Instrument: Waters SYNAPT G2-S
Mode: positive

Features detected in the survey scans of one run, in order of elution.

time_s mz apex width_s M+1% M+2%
195 346.222 5.8e4 17 18 -
195 385.146 3.9e4 17 18 -
195 473.198 8.7e3 17 - -
195 453.207 7.8e3 62 - -
195 209.115 7.0e3 29 16 -
195 316.154 6.7e3 20 - -
195 492.185 5.9e3 20 - -
195 454.208 4.7e3 20 - -
195 287.146 3.6e3 25 - -
195 188.071 3.3e3 12 - -
198 345.152 4.7e4 17 15 -
203 462.233 2.1e4 15 23 -
203 411.199 1.6e4 15 25 -
203 221.079 9.5e3 12 - -
203 396.169 7.6e3 25 - -
203 181.086 5.3e3 25 - -
203 237.044 5.0e3 20 - -
203 469.177 4.9e3 20 - -
203 239.126 4.0e3 20 - -
203 295.188 3.3e3 15 - -
207 302.196 3.8e4 12 - -
207 344.243 2.9e4 12 - -
207 367.136 7.3e3 17 18 -
207 330.137 5.5e3 15 - -
207 429.186 3.4e3 29 - -
210 170.060 7.1e5 12 - -
210 115.054 2.5e4 15 - -
210 225.110 8.2e3 15 - -
210 471.219 7.0e3 24 22 -
210 358.222 5.3e3 29 - -
210 309.168 4.6e3 20 - -
210 365.120 3.9e3 32 - -
215 483.146 7.7e4 17 20 4
215 267.122 2.1e4 17 14 -
215 307.114 1.1e4 28 - -
215 332.243 5.9e3 20 - -
215 231.100 3.7e3 17 - -
215 359.131 3.3e3 25 - -
218 383.130 1.6e5 12 14 -
218 130.065 3.0e4 21 - -
218 207.100 1.4e4 17 - -
218 354.226 1.3e4 25 - -
218 399.100 5.2e3 17 - -
218 167.107 4.5e3 20 - -
218 387.161 4.4e3 20 - -
218 165.055 4.0e3 24 - -
218 121.101 3.9e3 21 - -
218 249.111 3.7e3 28 - -
223 449.141 4.3e4 12 - -
223 118.065 1.0e4 17 - -
223 295.188 6.5e3 24 - -
223 497.125 5.8e3 28 21 -
223 413.214 5.1e3 17 - -
223 113.987 4.8e3 12 - -
223 233.117 4.7e3 17 - -
223 313.162 4.6e3 17 - -
223 269.135 4.1e3 24 - -
223 253.141 3.5e3 20 - -
227 425.177 2.9e4 17 - -
227 273.076 2.2e4 25 - -
227 481.130 1.1e4 25 23 -
227 425.142 8.3e3 17 17 -
227 191.143 6.1e3 28 - -
227 423.126 4.8e3 28 18 -
227 173.133 4.8e3 17 - -
227 209.153 4.2e3 24 - -
227 326.196 3.4e3 13 - -
227 217.032 3.3e3 17 - -
232 185.115 9.0e3 15 - -
232 251.126 5.9e3 24 - -
232 469.203 3.8e3 15 - -
235 274.201 5.9e4 33 - -
235 265.105 1.0e4 28 14 -
235 399.161 6.0e3 17 21 -
239 333.131 5.9e3 37 - -
243 233.076 7.3e3 29 - -
243 409.183 6.0e3 29 - -
243 139.007 5.9e3 12 - -
243 409.147 4.4e3 20 33 -
243 397.146 3.9e3 17 - -
243 473.198 3.9e3 20 - -
247 479.188 5.0e3 29 - -
252 369.152 1.8e6 12 15 2
252 293.147 1.2e6 13 - -
252 271.165 3.9e5 13 - -
252 731.278 2.2e5 20 30 7
252 715.312 1.4e5 20 32 -
252 311.149 1.0e5 12 15 -
252 130.050 7.1e4 13 - -
252 746.243 5.6e4 20 52 -
252 254.139 4.7e4 13 - -
252 125.096 3.6e4 13 - -
252 129.066 3.5e4 13 - -
252 147.077 3.4e4 13 - -
252 135.117 2.6e4 17 - -
252 203.110 2.5e4 25 - -
252 265.143 2.4e4 17 - -
252 107.086 1.8e4 17 - -
252 749.251 1.6e4 20 - -
252 295.152 1.4e4 13 - -
252 247.133 1.4e4 17 - -
252 283.154 1.1e4 29 - -
252 329.160 7.4e3 33 - -
252 717.298 6.9e3 20 - -
252 249.148 5.6e3 22 - -
252 118.065 5.2e3 17 - -
252 354.227 4.8e3 17 - -
252 229.122 4.6e3 45 - -
252 257.117 4.5e3 20 - -
252 105.070 3.8e3 17 - -
252 219.138 3.8e3 29 - -
252 123.081 3.5e3 25 - -
255 429.172 1.8e5 17 17 3
255 286.201 4.1e4 17 15 -
255 509.162 2.3e4 12 - -
255 315.129 1.9e4 17 - -
255 176.071 1.5e4 13 - -
255 221.076 1.5e4 17 - -
255 253.155 1.0e4 33 - -
255 253.142 9.8e3 29 - -
255 355.173 8.0e3 25 - -
255 455.183 6.7e3 17 - -
255 469.203 6.2e3 20 - -
255 449.141 4.9e3 24 - -
255 149.132 4.7e3 20 - -
255 451.154 4.1e3 20 - -
260 328.212 2.2e4 24 18 -
260 223.073 6.9e3 16 - -
260 453.208 5.1e3 44 - -
264 193.062 4.8e4 12 18 -
264 293.138 4.0e4 12 - -
264 385.120 3.1e4 12 18 -
264 193.121 2.2e4 12 13 -
264 391.133 2.1e4 12 17 -
264 184.057 2.1e4 15 17 -
264 275.127 1.8e4 17 16 -
264 153.127 1.4e4 33 - -
264 366.143 1.4e4 33 - -
264 400.081 1.1e4 12 - -
264 737.294 1.0e4 20 - -
264 269.135 9.6e3 20 - -
264 281.078 7.7e3 29 - -
264 431.121 7.5e3 12 - -
264 450.175 6.8e3 25 - -
264 310.086 5.3e3 33 20 -
264 172.976 5.0e3 17 - -
264 301.162 5.0e3 24 - -
264 753.260 4.8e3 33 - -
264 231.137 4.7e3 29 - -
264 403.089 4.4e3 32 27 43
264 147.117 4.0e3 29 - -
264 445.146 3.9e3 37 - -
264 759.276 3.8e3 33 - -
267 281.149 1.2e4 28 - -
272 330.228 2.6e5 17 - -
272 235.132 4.7e3 24 - -
275 291.120 5.5e3 21 - -
275 273.109 3.3e3 32 - -
280 249.073 2.1e4 13 - -
280 121.065 5.1e3 13 - -
280 167.070 5.0e3 20 - -
280 413.141 4.0e3 17 - -
280 457.204 3.4e3 28 - -
284 452.191 7.7e3 20 - -
284 385.146 5.8e3 17 18 -
288 286.201 1.5e6 15 13 -
288 227.128 4.9e4 23 - -
288 303.086 3.9e4 12 16 -
288 501.099 2.0e4 12 25 -
288 479.151 1.1e4 20 - -
288 249.110 4.8e3 15 - -
288 203.107 4.5e3 15 - -
288 308.183 4.1e3 15 - -
292 267.120 4.4e4 12 11 -
292 333.131 8.2e3 17 - -
292 283.085 5.0e3 15 - -
292 325.068 4.8e3 17 - -
295 330.227 1.1e5 15 - -
295 449.177 2.5e4 12 40 -
295 180.102 3.4e3 15 - -
295 465.143 3.3e3 17 - -
300 429.172 5.1e3 13 - -
300 407.166 4.0e3 20 - -
304 363.105 7.0e3 23 - -
304 407.130 3.4e3 16 - -
304 268.910 3.3e3 81 - -
308 328.211 1.5e4 20 - -
312 463.156 4.0e5 13 - -
312 151.076 7.6e4 13 8 -
312 240.065 3.3e4 17 - -
312 247.133 2.5e4 21 - -
312 265.142 1.9e4 17 - -
312 485.138 9.1e3 17 - -
312 229.122 7.0e3 20 - -
312 123.080 6.2e3 13 - -
312 203.107 3.8e3 25 - -
312 297.167 3.7e3 25 15 -
317 497.141 4.9e4 15 24 5
317 281.117 1.7e4 20 - -
317 299.128 1.0e4 20 - -
